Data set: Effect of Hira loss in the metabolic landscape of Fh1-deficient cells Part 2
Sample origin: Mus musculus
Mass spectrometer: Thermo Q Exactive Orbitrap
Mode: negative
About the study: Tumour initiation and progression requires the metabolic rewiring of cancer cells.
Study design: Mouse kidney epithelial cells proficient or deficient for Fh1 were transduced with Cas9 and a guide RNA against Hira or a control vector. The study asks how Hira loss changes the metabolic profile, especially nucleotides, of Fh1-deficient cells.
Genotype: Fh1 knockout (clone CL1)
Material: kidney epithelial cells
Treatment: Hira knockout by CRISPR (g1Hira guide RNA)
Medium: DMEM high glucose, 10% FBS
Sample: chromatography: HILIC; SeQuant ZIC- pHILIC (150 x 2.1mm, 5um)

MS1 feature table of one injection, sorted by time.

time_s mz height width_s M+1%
889 78.959 4.1e5 15 -
890 85.030 5.0e5 24 -
890 219.187 1.1e5 209 -
894 238.911 1.2e5 62 -
894 220.900 1.2e5 59 -
895 274.873 2.1e5 47 -
895 267.018 1.2e5 9 -
898 98.025 7.2e5 24 -
898 102.064 4.2e5 27 -
898 78.959 3.8e5 10 -
898 124.040 1.1e5 287 -
899 101.024 4.4e5 70 -
900 225.008 8.7e5 9 7
900 84.009 6.2e5 20 -
900 112.937 1.1e5 38 -
900 152.927 1.1e5 27 -
900 136.950 8.8e4 62 -
902 117.929 1.4e5 101 -
902 260.892 1.3e5 43 -
902 224.916 1.1e5 43 -
903 234.992 7.9e5 10 8
903 102.986 2.5e5 9 -
904 237.008 6.4e5 9 8
904 111.045 1.1e5 11 -
904 155.035 9.7e4 10 -
905 89.025 1.0e6 21 -
905 323.146 1.0e5 14 -
909 87.009 4.7e5 18 5
912 98.025 7.0e5 10 -
913 216.928 6.6e5 86 -
913 73.030 4.9e5 8 -
913 198.918 1.5e5 85 -
913 185.091 1.4e5 13 -
914 265.057 7.6e5 13 6
914 243.075 3.5e5 11 -
914 78.959 3.4e5 6 -
914 385.016 3.0e5 15 -
914 336.888 2.6e5 48 -
914 313.186 1.9e5 13 19
914 174.947 1.9e5 120 -
